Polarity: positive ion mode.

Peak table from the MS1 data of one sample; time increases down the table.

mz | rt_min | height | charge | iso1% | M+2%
107.072 | 18.31 | 7.2e0 | - | - | -
185.924 | 18.31 | 6.1e0 | - | - | -
140.962 | 18.32 | 1.8e1 | - | - | -
144.978 | 18.32 | 1.4e1 | - | - | -
115.968 | 18.32 | 2.4e1 | - | - | -
193.929 | 18.32 | 2.1e1 | - | - | -
509.703 | 18.32 | 5.1e0 | - | - | -
153.011 | 18.34 | 1.0e1 | - | - | -
128.953 | 18.35 | 4.0e1 | - | - | -
185.988 | 18.36 | 2.5e1 | - | - | -
107.959 | 18.36 | 7.0e0 | - | - | -
139.028 | 18.36 | 5.1e0 | - | - | -
244.890 | 18.37 | 7.3e0 | - | - | -
102.092 | 18.38 | 1.7e1 | - | - | -
146.944 | 18.38 | 1.1e1 | - | - | -
156.008 | 18.40 | 1.5e1 | - | - | -
261.870 | 18.41 | 6.1e0 | - | - | -
363.798 | 18.42 | 1.8e1 | - | - | -
141.002 | 18.42 | 1.1e1 | - | - | -
112.960 | 18.42 | 8.1e0 | - | - | -
509.721 | 18.42 | 6.1e0 | - | - | -
112.965 | 18.43 | 1.1e1 | - | - | -
135.947 | 18.43 | 1.7e1 | - | - | -
131.930 | 18.43 | 8.1e0 | - | - | -
186.967 | 18.46 | 3.2e1 | - | - | -
111.975 | 18.46 | 2.4e1 | - | - | -
107.075 | 18.46 | 1.1e1 | - | - | -
107.952 | 18.48 | 9.1e0 | - | - | -
128.953 | 18.49 | 4.2e1 | - | - | -
185.988 | 18.49 | 3.0e1 | - | - | -
100.933 | 18.49 | 1.2e1 | - | - | -
156.968 | 18.50 | 1.4e1 | - | - | -
115.965 | 18.51 | 1.5e1 | - | - | -
235.872 | 18.51 | 1.1e1 | - | - | -
513.817 | 18.51 | 6.1e0 | - | - | -
246.869 | 18.52 | 3.4e1 | - | - | -
111.970 | 18.54 | 1.4e1 | - | - | -
128.956 | 18.55 | 4.4e1 | - | - | -
135.951 | 18.55 | 2.5e1 | - | - | -
114.967 | 18.57 | 2.0e1 | - | - | -
102.095 | 18.57 | 1.3e1 | - | - | -
184.985 | 18.57 | 1.2e1 | - | - | -
140.957 | 18.57 | 1.1e1 | - | - | -
154.964 | 18.57 | 1.1e1 | - | - | -
217.868 | 18.57 | 7.1e0 | - | - | -
139.965 | 18.58 | 4.0e1 | - | - | -
305.912 | 18.60 | 1.2e1 | - | - | -
155.006 | 18.60 | 3.1e1 | - | - | -
453.781 | 18.61 | 8.8e0 | - | - | -
363.797 | 18.62 | 1.7e1 | - | - | -
112.956 | 18.63 | 6.1e0 | - | - | -
107.070 | 18.63 | 5.8e0 | - | - | -
156.966 | 18.64 | 7.1e0 | - | - | -
128.034 | 18.64 | 5.1e0 | - | - | -
146.939 | 18.65 | 1.6e1 | - | - | -
160.994 | 18.65 | 1.6e1 | - | - | -
287.896 | 18.66 | 1.2e1 | - | - | -
145.933 | 18.67 | 2.4e1 | - | - | -
241.891 | 18.67 | 1.7e1 | - | - | -
258.895 | 18.69 | 2.8e1 | - | - | -
163.952 | 18.69 | 1.6e1 | - | - | -
263.871 | 18.69 | 1.3e1 | - | - | -
138.975 | 18.69 | 5.1e0 | - | - | -
100.940 | 18.71 | 1.5e1 | - | - | -
107.951 | 18.71 | 1.3e1 | - | - | -
128.957 | 18.71 | 3.1e1 | - | - | -
139.967 | 18.72 | 4.0e1 | - | - | -
160.989 | 18.72 | 2.0e1 | - | - | -
241.885 | 18.72 | 1.4e1 | - | - | -
144.957 | 18.72 | 9.1e0 | - | - | -
408.792 | 18.73 | 1.5e1 | - | - | -
287.896 | 18.76 | 6.1e0 | - | - | -
112.961 | 18.76 | 5.9e0 | - | - | -
105.940 | 18.77 | 5.1e0 | - | - | -
130.972 | 18.79 | 3.2e1 | - | - | -
182.978 | 18.80 | 3.4e1 | - | - | -
107.952 | 18.81 | 1.3e1 | - | - | -
111.032 | 18.82 | 6.1e0 | - | - | -
107.954 | 18.82 | 1.5e1 | - | - | -
275.891 | 18.83 | 5.1e0 | - | - | -
142.966 | 18.85 | 3.7e1 | - | - | -
186.963 | 18.86 | 2.3e1 | - | - | -
143.961 | 18.87 | 4.0e1 | - | - | -
135.949 | 18.87 | 3.4e1 | - | - | -
160.994 | 18.87 | 1.9e1 | - | - | -
128.954 | 18.87 | 2.8e1 | - | - | -
114.975 | 18.88 | 1.2e1 | - | - | -
139.964 | 18.92 | 3.1e1 | - | - | -
201.013 | 18.92 | 1.4e1 | - | - | -
102.097 | 18.93 | 1.6e1 | - | - | -
185.989 | 18.95 | 1.0e1 | - | - | -
140.999 | 18.98 | 7.1e0 | - | - | -
115.971 | 18.98 | 6.1e0 | - | - | -
145.937 | 18.99 | 4.4e1 | - | - | -
241.894 | 18.99 | 1.5e1 | - | - | -
128.958 | 19.00 | 2.9e1 | - | - | -
193.925 | 19.00 | 8.1e0 | - | - | -
146.941 | 19.01 | 2.2e1 | - | - | -
135.946 | 19.02 | 3.8e1 | - | - | -
303.894 | 19.02 | 8.8e0 | - | - | -
101.967 | 19.02 | 6.1e0 | - | - | -
184.988 | 19.03 | 1.0e1 | - | - | -
159.973 | 19.03 | 1.8e1 | - | - | -
128.955 | 19.04 | 2.7e1 | - | - | -
111.030 | 19.06 | 5.1e0 | - | - | -
107.956 | 19.07 | 1.6e1 | - | - | -
275.896 | 19.09 | 5.1e0 | - | - | -
100.936 | 19.10 | 1.4e1 | - | - | -
163.947 | 19.11 | 1.6e1 | - | - | -
202.012 | 19.11 | 5.8e0 | - | - | -
408.792 | 19.12 | 1.4e1 | - | - | -
114.958 | 19.13 | 1.0e1 | - | - | -
140.998 | 19.13 | 8.0e0 | - | - | -
146.939 | 19.16 | 1.9e1 | - | - | -
184.989 | 19.16 | 1.0e1 | - | - | -
117.939 | 19.17 | 3.8e1 | - | - | -
144.970 | 19.18 | 1.3e1 | - | - | -
135.950 | 19.19 | 4.1e1 | - | - | -
130.970 | 19.19 | 2.7e1 | - | - | -
149.952 | 19.19 | 8.2e0 | - | - | -
102.094 | 19.20 | 1.9e1 | - | - | -
182.981 | 19.20 | 1.5e1 | - | - | -
143.964 | 19.21 | 3.1e1 | - | - | -
107.071 | 19.21 | 8.1e0 | - | - | -
141.002 | 19.22 | 6.1e0 | - | - | -
297.085 | 19.23 | 5.1e0 | - | - | -
160.991 | 19.24 | 1.7e1 | - | - | -
107.955 | 19.24 | 1.7e1 | - | - | -
102.090 | 19.25 | 1.4e1 | - | - | -
118.946 | 19.25 | 4.2e1 | - | - | -
107.074 | 19.25 | 8.1e0 | - | - | -
185.992 | 19.27 | 1.7e1 | - | - | -
139.028 | 19.27 | 7.0e0 | - | - | -
220.044 | 19.29 | 1.5e1 | - | - | -
106.997 | 19.29 | 6.5e0 | - | - | -
111.963 | 19.31 | 6.1e0 | - | - | -
143.965 | 19.31 | 2.4e1 | - | - | -
241.888 | 19.32 | 9.1e0 | - | - | -
235.870 | 19.32 | 5.1e0 | - | - | -
142.965 | 19.33 | 2.4e1 | - | - | -
263.877 | 19.33 | 9.5e0 | - | - | -
107.069 | 19.33 | 7.1e0 | - | - | -
182.991 | 19.33 | 7.0e0 | - | - | -
114.968 | 19.34 | 1.4e1 | - | - | -
139.963 | 19.34 | 1.3e1 | - | - | -
144.962 | 19.34 | 8.3e0 | - | - | -
246.866 | 19.36 | 1.0e1 | - | - | -
145.939 | 19.37 | 4.0e1 | - | - | -
185.992 | 19.37 | 1.5e1 | - | - | -
195.931 | 19.38 | 6.1e0 | - | - | -
107.956 | 19.39 | 1.4e1 | - | - | -
140.977 | 19.40 | 1.1e1 | - | - | -
193.927 | 19.41 | 5.2e0 | - | - | -
146.945 | 19.42 | 1.8e1 | - | - | -
135.950 | 19.42 | 3.9e1 | - | - | -
130.975 | 19.42 | 1.8e1 | - | - | -
163.947 | 19.43 | 1.6e1 | - | - | -
107.069 | 19.43 | 5.1e0 | - | - | -
